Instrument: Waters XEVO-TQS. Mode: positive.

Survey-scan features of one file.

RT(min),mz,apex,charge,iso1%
1.17,59.025,1.6e7,-,-
1.19,73.874,1.0e7,-,-
1.20,130.774,8.3e6,-,-
1.20,130.902,7.7e6,-,-
1.22,131.159,7.7e6,-,-
1.22,73.554,7.4e6,-,-
1.52,150.040,1.3e7,-,-
1.52,149.592,1.3e7,-,-
1.52,149.784,1.2e7,-,-
1.52,149.720,1.1e7,-,-
1.52,149.912,1.1e7,-,-
1.52,150.232,1.0e7,-,-
1.52,149.528,9.1e6,-,-
1.52,150.296,7.9e6,-,-
1.54,150.168,1.2e7,-,-
1.54,150.104,1.1e7,-,-
1.54,149.656,1.1e7,-,-
1.54,149.976,1.0e7,-,-
1.54,149.848,9.8e6,-,-
1.80,98.836,1.5e7,-,-
1.80,98.516,1.4e7,-,-
1.80,157.785,1.3e7,-,-
1.80,157.657,1.3e7,-,-
1.80,157.721,1.3e7,-,-
1.80,158.041,1.2e7,-,-
1.80,157.401,1.2e7,-,-
1.80,158.809,1.1e7,-,-
1.80,158.745,1.0e7,-,-
1.80,158.681,9.5e6,-,-
1.80,158.105,9.5e6,-,-
1.80,143.639,9.0e6,-,-
1.80,159.129,8.6e6,-,-
1.80,142.807,8.4e6,-,-
1.80,158.553,8.2e6,-,-
1.80,159.001,8.1e6,-,-
1.80,158.233,7.5e6,-,-
1.80,142.231,7.4e6,-,-
1.80,159.193,7.2e6,-,-
1.82,139.735,4.9e7,-,-
1.82,164.057,3.0e7,-,-
1.82,139.351,2.8e7,-,-
1.82,163.801,2.7e7,-,-
1.82,163.929,2.7e7,-,-
1.82,163.865,2.6e7,-,-
1.82,163.993,2.5e7,-,-
1.82,163.737,2.5e7,-,-
1.82,163.673,2.4e7,-,-
1.82,163.481,2.4e7,-,-
1.82,163.609,2.3e7,-,-
1.82,164.121,2.1e7,-,-
1.82,180.890,2.0e7,-,-
1.82,180.762,1.9e7,-,-
1.82,180.698,1.8e7,-,-
1.82,163.417,1.8e7,-,-
1.82,180.634,1.8e7,-,-
1.82,163.545,1.8e7,-,-
1.82,180.570,1.8e7,-,-
1.82,165.913,1.8e7,-,-
1.82,164.185,1.8e7,-,-
1.82,165.657,1.8e7,-,-
1.82,141.719,1.7e7,-,-
1.82,165.849,1.7e7,-,-
1.82,180.506,1.7e7,-,-
1.82,180.954,1.6e7,-,-
1.82,180.826,1.6e7,-,-
1.82,141.975,1.6e7,-,-
1.82,165.593,1.6e7,-,-
1.82,166.041,1.5e7,-,-
1.82,163.353,1.5e7,-,-
1.82,205.020,1.5e7,-,-
1.82,141.783,1.5e7,-,-
1.82,141.591,1.5e7,-,-
1.82,181.018,1.5e7,-,-
1.82,204.700,1.5e7,-,-
1.82,141.847,1.5e7,-,-
1.82,180.442,1.5e7,-,-
1.82,141.911,1.5e7,-,-
1.82,181.082,1.5e7,-,-
1.82,141.655,1.4e7,-,-
1.82,165.529,1.4e7,-,-
1.82,142.103,1.4e7,-,-
1.82,165.977,1.4e7,-,-
1.82,165.401,1.4e7,-,-
1.82,139.287,1.4e7,-,-
1.82,141.527,1.4e7,-,-
1.82,204.956,1.4e7,-,-
1.82,157.913,1.4e7,-,-
1.82,204.764,1.4e7,-,-
1.82,181.146,1.3e7,-,-
1.82,165.721,1.3e7,-,-
1.82,165.465,1.3e7,-,-
1.82,165.785,1.3e7,-,-
1.82,141.463,1.3e7,-,-
1.82,142.039,1.3e7,-,-
1.82,167.641,1.3e7,-,-
1.82,182.747,1.3e7,-,-
1.82,157.849,1.2e7,-,-
1.82,157.593,1.2e7,-,-
1.82,158.873,1.2e7,-,-
1.82,157.977,1.2e7,-,-
